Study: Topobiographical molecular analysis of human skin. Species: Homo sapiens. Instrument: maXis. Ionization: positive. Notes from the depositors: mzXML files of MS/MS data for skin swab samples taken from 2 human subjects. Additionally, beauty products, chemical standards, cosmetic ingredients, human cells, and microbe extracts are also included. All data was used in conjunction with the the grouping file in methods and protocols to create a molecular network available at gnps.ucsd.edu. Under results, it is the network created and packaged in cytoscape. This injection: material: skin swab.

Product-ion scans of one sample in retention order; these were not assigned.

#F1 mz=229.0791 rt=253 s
187.118: 999
149.058: 982
105.032: 622
227.165: 573
195.066: 491
210.152: 491
204.956: 458
183.074: 442
160.991: 426
203.122: 426
211.095: 426
217.100: 426
101.059: 409
165.062: 409

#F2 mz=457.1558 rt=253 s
261.109: 999
455.244: 999
215.022: 816
141.021: 795
203.022: 775
185.012: 693
455.184: 632
149.052: 551
362.121: 551
99.076: 530
136.107: 530
178.994: 489
189.109: 489
229.072: 489

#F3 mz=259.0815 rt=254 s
163.072: 999
231.138: 683
106.036: 657
125.090: 631
250.954: 631
164.079: 604
211.096: 604
111.084: 578
169.102: 578
221.227: 578
252.020: 578
137.025: 552
149.132: 526
150.102: 526

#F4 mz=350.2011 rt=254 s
115.073: 999
201.112: 524
177.082: 222
316.191: 210
116.076: 191
151.096: 161
273.168: 134
183.100: 111
333.196: 111
111.042: 103
198.090: 103
274.173: 100
143.092: 96
232.977: 96

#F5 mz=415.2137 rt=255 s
227.125: 999
125.094: 969
261.108: 813
171.099: 770
189.111: 633
397.217: 577
105.032: 323
107.087: 317
259.091: 310
401.214: 279
228.130: 230
125.059: 211
279.113: 211
398.229: 205

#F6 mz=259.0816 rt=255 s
217.082: 999
164.073: 871
146.059: 743
191.162: 692
257.242: 692
225.037: 640
247.073: 640
129.054: 615
194.073: 615
107.080: 589
111.043: 589
151.022: 589
225.079: 589
155.063: 564

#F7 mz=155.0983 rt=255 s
109.099: 999
137.094: 252
110.103: 189
95.084: 128
99.044: 59
95.048: 58
138.097: 53
119.082: 46
109.064: 44
107.083: 42
96.052: 33
148.041: 31
95.959: 29
96.077: 29

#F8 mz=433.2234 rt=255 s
245.135: 999
227.126: 419
415.230: 403
416.234: 240
397.222: 230
246.137: 115
171.100: 112
125.093: 104
228.129: 96
297.057: 93
258.097: 83
209.056: 77
211.094: 75
251.064: 75

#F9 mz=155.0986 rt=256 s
109.100: 999
137.094: 230
110.103: 135
95.047: 63
95.084: 54
119.084: 48
99.045: 38
93.069: 37
127.110: 37
107.084: 36
96.052: 35
105.036: 25
97.027: 22
98.991: 21

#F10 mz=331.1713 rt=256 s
149.057: 999
105.032: 352
150.062: 117
177.085: 101
106.040: 67
194.073: 67
226.216: 63
125.133: 58
261.105: 58
94.075: 56
165.129: 54
178.088: 54
209.116: 52
253.176: 52

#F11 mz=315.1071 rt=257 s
149.058: 999
105.031: 426
177.089: 327
150.063: 140
313.163: 103
278.244: 86
272.145: 69
239.108: 62
227.055: 58
167.066: 56
243.061: 56
111.046: 54
163.071: 54
143.088: 52

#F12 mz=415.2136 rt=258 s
227.125: 999
397.218: 684
171.098: 423
125.096: 217
189.111: 199
228.130: 192
172.104: 163
401.217: 152
261.106: 134
143.103: 112
242.132: 105
361.232: 105
412.706: 105
95.082: 98

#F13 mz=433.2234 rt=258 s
415.230: 999
227.125: 926
245.136: 614
397.218: 347
416.234: 316
228.128: 123
171.100: 98
246.143: 83
417.237: 64
431.238: 52
125.094: 48
398.221: 48
189.109: 41
247.146: 38

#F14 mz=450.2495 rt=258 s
415.229: 999
227.126: 604
245.134: 345
397.217: 333
416.233: 301
246.141: 119
433.242: 109
228.131: 103
125.094: 89
450.253: 77
398.228: 71
173.089: 50
274.093: 50
191.034: 48

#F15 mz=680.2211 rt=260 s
365.133: 999
337.101: 567
366.137: 186
338.105: 107
209.080: 30
339.110: 27
476.256: 27
209.162: 25
367.139: 25
395.280: 25
337.155: 24
335.213: 24
364.674: 24
151.073: 23

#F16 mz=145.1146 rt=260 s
103.073: 999
117.090: 425
109.101: 193
115.074: 193
99.077: 163
104.075: 158
117.071: 153
110.100: 124
116.077: 109
110.968: 99
118.093: 99

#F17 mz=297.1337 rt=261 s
107.047: 999
133.064: 121
177.088: 114
105.068: 96
231.102: 94
108.049: 92
123.115: 84
257.246: 80
275.258: 67
277.214: 67
211.113: 63
179.002: 61
105.033: 57
106.040: 57

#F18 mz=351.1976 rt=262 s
349.196: 999
216.193: 325
171.979: 313
333.123: 301
273.146: 289
195.139: 277
197.121: 277
202.115: 277
307.049: 277
133.088: 265
349.164: 265
177.051: 253
203.151: 253
219.132: 253

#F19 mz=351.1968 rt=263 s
349.196: 999
349.164: 800
317.207: 600
324.135: 527
224.093: 491
135.073: 454
151.032: 454
193.083: 454
335.224: 454
105.066: 418
272.132: 418
283.077: 418
293.078: 418
295.222: 400

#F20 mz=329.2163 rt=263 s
149.057: 999
293.207: 281
105.031: 257
295.223: 217
163.110: 144
285.177: 134
327.181: 130
167.103: 120
139.111: 117
295.184: 117
151.110: 114
157.121: 107
239.267: 97
183.144: 94

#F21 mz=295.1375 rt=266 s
293.216: 999
257.249: 753
165.091: 589
247.204: 506
262.188: 479
107.048: 452
107.085: 424
206.114: 424
153.089: 411
293.181: 369
137.139: 356
212.868: 356
229.199: 356
231.052: 356

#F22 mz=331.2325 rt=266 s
149.058: 999
105.032: 236
150.061: 158
295.227: 133
293.210: 101
311.214: 88
157.121: 76
277.214: 74
139.109: 69
177.091: 69
294.207: 65
109.101: 59
106.042: 55
142.127: 51

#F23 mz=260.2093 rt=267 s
106.084: 999
199.167: 746
200.174: 101
242.209: 96
177.125: 82
226.094: 76
149.134: 70
165.091: 70
183.074: 70
155.140: 68
175.101: 68
113.055: 65
139.109: 62
147.044: 62

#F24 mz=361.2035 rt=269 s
163.073: 999
105.031: 358
164.076: 222
143.103: 41
275.095: 41
271.150: 39
280.127: 38
321.153: 38
129.068: 37
169.123: 37
267.270: 37
221.076: 35
297.169: 35
179.061: 34

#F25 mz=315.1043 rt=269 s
149.058: 999
105.032: 419
177.092: 120
150.060: 69
143.102: 67
313.164: 63
187.001: 53
313.271: 53
219.132: 51
140.110: 49
117.003: 47
153.128: 47
178.092: 47
269.159: 47

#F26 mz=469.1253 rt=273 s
261.111: 999
255.173: 828
123.042: 780
107.085: 731
262.111: 658
380.193: 609
188.120: 585
267.134: 585
334.089: 585
411.193: 585
169.051: 560
453.301: 560
109.100: 536
197.070: 536

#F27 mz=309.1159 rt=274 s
273.170: 999
147.078: 977
307.189: 622
196.997: 555
249.093: 555
129.089: 533
143.081: 533
199.113: 533
200.133: 533
201.107: 533
229.081: 533
232.067: 533
255.195: 533
288.096: 533

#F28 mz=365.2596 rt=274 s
307.272: 999
262.211: 503
263.219: 383
240.229: 255
243.096: 241
252.162: 206
362.772: 206
109.065: 198
151.112: 191
363.254: 177
121.102: 170
157.100: 163
181.161: 163
251.120: 163

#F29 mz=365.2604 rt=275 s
347.233: 999
197.112: 890
307.273: 868
240.227: 760
262.213: 717
271.087: 652
105.029: 586
265.123: 565
349.065: 565
163.147: 543
242.237: 521
243.099: 521
324.117: 521
203.077: 500

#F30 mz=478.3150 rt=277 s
316.280: 999
317.284: 637
224.110: 450
112.081: 329
181.036: 318
347.103: 296
298.265: 285
320.064: 285
205.022: 274
362.093: 274
436.988: 274
241.156: 264
119.085: 242
161.049: 242

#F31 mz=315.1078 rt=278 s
149.058: 999
105.032: 244
177.089: 164
150.061: 84
313.163: 80
122.111: 49
123.077: 47
165.092: 42
193.003: 42
296.060: 40
141.133: 38
147.037: 38
171.099: 38
189.059: 38

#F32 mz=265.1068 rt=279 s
229.088: 999
257.066: 688
185.010: 663
203.021: 502
167.000: 400
147.032: 387
111.044: 357
129.020: 289
221.031: 276
165.040: 204
123.011: 166
259.077: 166
238.100: 140
147.055: 132

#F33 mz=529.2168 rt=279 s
527.278: 999
477.327: 856
257.061: 714
275.077: 589
155.107: 500
198.074: 464
257.191: 464
247.166: 446
247.933: 428
265.130: 428
186.216: 411
203.125: 411
119.087: 393
303.156: 393

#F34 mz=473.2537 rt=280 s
401.214: 999
201.110: 615
402.217: 299
111.043: 259
255.156: 216
273.166: 212
183.100: 149
101.059: 142
265.113: 86
129.050: 82
202.117: 76
345.217: 70
256.154: 66
403.222: 58

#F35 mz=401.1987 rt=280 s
399.240: 999
202.114: 784
201.107: 767
227.125: 731
129.053: 535
211.128: 517
265.124: 517
280.114: 482
163.069: 464
205.128: 464
309.199: 464
178.126: 446
311.152: 446
135.116: 428

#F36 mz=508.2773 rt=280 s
273.167: 999
473.270: 977
401.214: 607
111.042: 254
274.171: 213
474.269: 210
402.217: 203
201.111: 193
491.283: 141
101.057: 108
291.168: 93
403.220: 74
121.063: 72
129.051: 72

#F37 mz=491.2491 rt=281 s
273.167: 999
401.215: 493
473.270: 355
201.110: 167
402.216: 133
111.041: 126
101.057: 106
274.166: 92
275.162: 83
179.104: 69
474.273: 67
195.101: 57
489.285: 57
229.131: 51

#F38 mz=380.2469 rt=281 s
201.109: 999
345.224: 414
245.137: 390
163.131: 251
363.233: 243
217.103: 187
246.142: 135
145.122: 127
273.173: 123
109.104: 115
111.041: 111
356.658: 111
157.092: 107
323.144: 103

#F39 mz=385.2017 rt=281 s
383.198: 999
149.059: 862
347.230: 280
367.256: 240
245.153: 226
179.106: 205
177.090: 192
107.088: 185
150.063: 171
193.116: 171
287.087: 171
306.666: 171
170.104: 164
181.118: 164

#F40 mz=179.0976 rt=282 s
123.042: 999
161.093: 987
177.092: 491
124.046: 272
161.051: 207
105.031: 201
158.946: 166
107.086: 154
120.087: 154
168.065: 154
115.040: 148
131.973: 148
146.072: 148
91.051: 142

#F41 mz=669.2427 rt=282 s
498.689: 999
105.031: 949
143.082: 949
131.084: 849
421.219: 849
141.069: 724
180.075: 724
261.101: 724
347.177: 724
365.132: 724
353.082: 699
383.133: 699
398.742: 649
477.271: 649

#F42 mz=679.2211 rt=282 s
365.133: 999
337.104: 515
366.135: 179
338.104: 78
367.141: 73
105.035: 49
339.107: 47
321.128: 42
465.239: 35
617.352: 35
269.237: 34
107.052: 31
187.984: 31
367.205: 31

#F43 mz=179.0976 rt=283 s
123.042: 999
161.094: 826
177.087: 324
105.032: 282
117.068: 211
146.067: 184
147.033: 178
105.068: 140
118.076: 140
103.055: 137
129.021: 110
124.043: 107
115.053: 83
141.060: 83

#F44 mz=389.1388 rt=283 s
149.060: 999
251.042: 569
386.241: 465
119.089: 448
150.058: 448
217.141: 431
107.047: 396
135.100: 396
177.045: 396
266.098: 396
163.072: 379
171.034: 379
193.039: 379
221.120: 379

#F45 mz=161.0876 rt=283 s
105.032: 999
117.068: 221
146.070: 217
141.107: 141
101.097: 133
125.059: 119
106.077: 110
107.068: 110
156.052: 110
91.053: 106
147.027: 106
150.068: 102
103.052: 97
119.080: 97

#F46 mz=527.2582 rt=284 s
143.104: 999
287.127: 867
261.111: 841
254.142: 710
379.046: 710
454.333: 710
475.350: 710
345.191: 683
350.207: 683
167.107: 657
369.136: 657
95.049: 631
124.993: 631
492.374: 631

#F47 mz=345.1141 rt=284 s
163.074: 999
105.031: 601
240.229: 160
164.079: 155
106.035: 98
177.091: 78
343.125: 48
155.105: 43
179.093: 43
211.165: 42
166.083: 40
183.109: 40
191.107: 40
107.078: 38

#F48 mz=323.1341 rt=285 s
177.089: 999
105.032: 177
201.110: 115
178.092: 102
123.042: 27
111.042: 23

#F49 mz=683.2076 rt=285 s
365.134: 999
345.127: 753
379.103: 573
361.097: 423
203.019: 335
366.136: 302
185.010: 241
239.053: 210
197.010: 203
257.065: 203
275.080: 195
263.052: 193
167.000: 183
141.019: 172

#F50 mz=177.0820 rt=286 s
105.032: 999
123.041: 283
106.037: 153
149.020: 131
121.096: 91
118.937: 87
159.079: 84
160.986: 84
147.029: 80
170.047: 80
151.041: 76
161.064: 76
156.050: 73

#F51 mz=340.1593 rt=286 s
177.089: 999
163.073: 528
105.032: 482
338.105: 317
201.108: 211
178.093: 186
307.188: 58
337.098: 55
195.103: 48
127.075: 46
245.030: 46
183.139: 44
219.173: 43
293.093: 43

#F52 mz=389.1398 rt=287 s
149.020: 999
251.042: 855
387.174: 826
177.089: 724
291.038: 565
354.235: 492
269.162: 464
306.078: 434
281.133: 406
123.084: 376
156.102: 376
367.706: 376
251.074: 362
113.100: 348

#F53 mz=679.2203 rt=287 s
365.134: 999
337.100: 403
366.137: 133
338.101: 119
367.149: 61
677.400: 60
339.108: 45
475.270: 42
261.105: 41
471.331: 36
369.217: 35
399.118: 35
457.246: 32
368.152: 31

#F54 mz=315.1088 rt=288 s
149.058: 999
105.032: 540
150.061: 192
313.165: 190
177.091: 144
279.194: 83
178.093: 77
277.217: 70
129.064: 57
158.972: 57
168.070: 57
106.035: 55
313.198: 55
195.096: 52

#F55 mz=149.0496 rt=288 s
105.031: 999
127.834: 360
128.052: 320
106.035: 186

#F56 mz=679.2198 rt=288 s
365.133: 999
337.102: 536
366.137: 171
338.103: 106
336.219: 65
335.214: 60
367.140: 53
288.281: 52
233.153: 40
541.237: 40
221.079: 39
149.049: 37
263.165: 37
297.039: 37

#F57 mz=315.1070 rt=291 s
149.058: 999
105.031: 373
177.091: 119
150.063: 99
313.163: 67
279.190: 64
236.070: 50
252.124: 45
135.079: 42
220.107: 42
221.111: 42
305.167: 42
162.128: 40
182.123: 40

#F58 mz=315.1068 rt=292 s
149.058: 999
105.031: 412
177.088: 215
298.267: 105
150.061: 99
299.269: 85
280.265: 77
111.119: 68
261.042: 60
285.114: 60
263.146: 56
171.122: 54
129.057: 52
259.149: 52

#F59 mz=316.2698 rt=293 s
149.058: 999
150.061: 164
105.031: 153
177.089: 123
279.193: 85
281.265: 65
280.260: 63
261.185: 58
298.272: 56
155.104: 54
299.275: 45
269.201: 41
183.099: 38
135.114: 36

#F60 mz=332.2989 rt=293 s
149.058: 999
105.032: 453
150.059: 151
95.086: 70
141.126: 70
107.043: 59
236.122: 59
295.198: 57
248.986: 50
151.064: 49
270.269: 49
122.926: 47
163.071: 45
293.195: 45

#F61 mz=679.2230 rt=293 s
365.133: 999
337.102: 521
366.138: 242
338.108: 56
365.211: 47
292.085: 45
339.108: 44
123.049: 31
214.111: 31
469.206: 31
563.355: 30
569.829: 30
580.567: 30
336.219: 28

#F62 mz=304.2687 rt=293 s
256.259: 999
132.992: 333
181.094: 333
191.107: 321
243.182: 308
129.025: 296
209.030: 296
226.079: 296
241.112: 296
257.272: 296
268.142: 296
175.112: 271
189.043: 271
222.115: 271

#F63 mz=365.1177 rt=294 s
363.174: 999
243.098: 198
241.136: 112
183.104: 86
278.147: 86
215.116: 82
269.120: 82
123.118: 79
133.061: 79
155.008: 79
211.099: 76
273.156: 76
105.033: 73
171.105: 73

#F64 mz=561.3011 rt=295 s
543.314: 999
387.232: 827
355.207: 651
373.219: 635
401.216: 491
525.305: 479
544.315: 450
261.106: 446
227.125: 405
526.308: 364
245.137: 356
369.227: 356
374.224: 336
415.226: 291

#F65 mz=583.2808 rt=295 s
227.132: 999
581.327: 666
581.416: 530
580.344: 515
267.150: 484
123.113: 409
166.091: 409
331.109: 394
91.053: 378
551.316: 378
123.041: 363
221.053: 363
307.181: 363
349.121: 363

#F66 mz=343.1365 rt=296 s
163.073: 999
105.032: 398
106.035: 169
164.077: 158
155.098: 52
325.199: 50
325.170: 44
299.082: 42
171.094: 40
202.101: 40
136.052: 39
165.070: 37
174.988: 37
225.106: 37

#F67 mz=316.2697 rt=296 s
149.057: 999
105.031: 463
298.272: 450
150.061: 417
280.260: 305
177.089: 252
250.252: 160
281.266: 152
163.073: 97
203.035: 76
295.089: 74
125.064: 71
141.095: 71
299.275: 69

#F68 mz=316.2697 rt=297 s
149.058: 999
177.091: 291
105.031: 238
280.261: 226
298.270: 202
150.060: 161
106.035: 86
263.235: 81
119.085: 60
109.100: 57
107.089: 48
189.109: 48
239.236: 48
146.100: 45

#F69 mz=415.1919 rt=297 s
119.084: 999
120.087: 124
135.079: 97
103.052: 72
147.062: 67
412.185: 63
149.061: 61
209.122: 57
136.084: 55
413.248: 51
345.224: 50
104.063: 48
261.105: 48
383.248: 48

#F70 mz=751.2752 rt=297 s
437.190: 999
438.195: 204
439.201: 110
303.121: 85
553.275: 81
554.267: 76
131.082: 68
422.252: 64
144.086: 62
169.100: 59
235.148: 59
748.431: 59
337.105: 55
411.258: 55

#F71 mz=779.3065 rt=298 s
437.190: 999
438.192: 390
365.136: 288
520.074: 107
439.198: 101
105.035: 83
763.500: 83
218.095: 80
577.333: 80
762.764: 80
412.068: 77
217.077: 74
143.100: 71
153.089: 71

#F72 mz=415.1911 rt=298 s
119.084: 999
135.079: 318
401.215: 260
201.110: 167
413.270: 125
274.025: 116
335.222: 116
177.086: 109
281.141: 106
147.068: 100
285.130: 100
111.044: 93
211.142: 93
298.157: 84

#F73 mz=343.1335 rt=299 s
163.073: 999
105.031: 481
164.080: 179
165.083: 39
261.189: 38
92.880: 36
270.106: 36
341.254: 36
106.034: 35
131.109: 35
148.989: 35
195.041: 35
239.162: 35
259.197: 35

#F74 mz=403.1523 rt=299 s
201.109: 999
401.215: 852
105.032: 288
163.072: 288
111.040: 226
129.050: 192
353.093: 147
177.975: 141
309.195: 141
135.045: 135
183.097: 135
253.075: 135
319.168: 135
112.045: 130

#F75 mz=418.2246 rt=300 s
401.214: 999
201.110: 504
329.157: 189
402.220: 183
129.051: 142
403.223: 138
111.043: 106
183.099: 97
202.113: 93
101.060: 77
217.081: 69
255.153: 57
91.055: 55
248.077: 55

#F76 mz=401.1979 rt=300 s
201.110: 999
163.074: 547
129.052: 457
105.033: 356
111.043: 339
183.100: 260
164.077: 248
255.164: 220
261.140: 186
329.154: 181
311.148: 175
167.105: 152
177.072: 152
351.252: 152

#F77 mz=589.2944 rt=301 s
401.215: 999
553.296: 911
415.230: 888
383.204: 645
571.310: 620
227.125: 607
397.221: 473
554.301: 405
402.217: 325
213.110: 294
535.291: 221
572.313: 188
97.099: 143
416.232: 133

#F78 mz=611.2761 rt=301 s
125.095: 999
365.136: 581
337.104: 567
107.085: 552
609.331: 462
609.368: 462
401.230: 432
151.037: 403
281.136: 388
365.213: 388
193.122: 358
246.112: 358
343.034: 358
407.276: 358

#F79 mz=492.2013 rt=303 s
149.057: 999
193.082: 628
341.097: 521
117.089: 431
105.032: 320
261.105: 269
150.061: 184
265.104: 171
221.153: 166
342.101: 145
459.310: 145
151.112: 141
197.132: 115
163.075: 107

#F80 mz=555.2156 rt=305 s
261.105: 999
337.107: 655
495.214: 655
117.067: 589
227.122: 589
177.096: 573
118.072: 458
128.061: 458
178.995: 458
193.091: 458
135.082: 442
171.104: 442
387.661: 442
531.476: 442

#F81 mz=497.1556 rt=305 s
261.108: 999
479.346: 487
295.188: 435
289.112: 371
143.107: 359
227.121: 346
261.156: 333
338.102: 333
326.096: 307
326.685: 307
494.300: 307
395.336: 295
396.281: 295
140.114: 282

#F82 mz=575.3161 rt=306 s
387.235: 999
557.329: 679
227.125: 599
369.224: 543
415.230: 540
539.318: 361
337.103: 270
558.335: 270
388.241: 261
245.135: 154
261.107: 153
365.131: 123
338.104: 117
397.220: 117

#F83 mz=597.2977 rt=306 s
595.343: 999
227.133: 298
365.142: 298
373.178: 266
552.306: 266
125.099: 255
245.068: 255
425.228: 255
205.074: 244
231.066: 244
253.151: 244
254.132: 244
313.126: 244
327.145: 244

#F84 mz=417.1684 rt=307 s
401.220: 999
209.079: 839
116.048: 559
281.243: 519
414.194: 519
414.285: 519
211.094: 479
287.226: 479
381.159: 479
149.021: 459
265.081: 459
298.120: 459
380.212: 459
415.259: 459

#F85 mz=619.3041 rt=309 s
401.214: 999
601.318: 982
201.111: 904
273.167: 549
473.269: 356
602.319: 330
111.041: 314
202.114: 287
529.261: 229
402.213: 196
101.058: 183
129.052: 169
274.172: 164
603.328: 82

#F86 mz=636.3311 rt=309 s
601.319: 999
201.110: 598
401.212: 530
602.323: 474
111.043: 324
619.330: 306
273.166: 238
529.263: 224
402.215: 222
337.100: 212
101.057: 189
473.275: 182
274.169: 173
129.054: 152

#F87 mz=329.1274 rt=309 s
149.057: 999
275.077: 232
315.121: 195
327.081: 192
257.068: 170
191.180: 166
297.235: 159
209.184: 152
153.124: 127
105.033: 109
112.052: 105
124.087: 105
99.080: 101
259.088: 98

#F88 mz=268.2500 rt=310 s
236.087: 999
169.050: 807
214.071: 705
125.096: 640
178.060: 589
227.081: 512
107.085: 500
219.097: 397
221.197: 397
160.049: 346
109.102: 333
199.077: 320
205.071: 320
135.083: 295

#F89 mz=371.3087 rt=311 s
268.262: 999
269.263: 155
270.260: 30
99.049: 24
111.079: 23
369.350: 23
285.013: 22
99.074: 21
202.106: 21
229.087: 21
119.085: 21
355.315: 21
361.212: 21

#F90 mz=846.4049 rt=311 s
437.191: 999
415.208: 774
432.236: 364
119.084: 355
416.216: 264
135.076: 141
431.164: 116
433.234: 100
418.214: 97
281.136: 81
431.246: 74
521.259: 72
379.097: 67
435.181: 65

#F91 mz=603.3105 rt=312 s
415.229: 999
397.221: 470
227.125: 456
585.326: 436
567.313: 417
416.230: 269
365.131: 265
398.222: 168
568.318: 160
125.096: 130
586.327: 124
171.098: 111
550.299: 89
601.331: 75
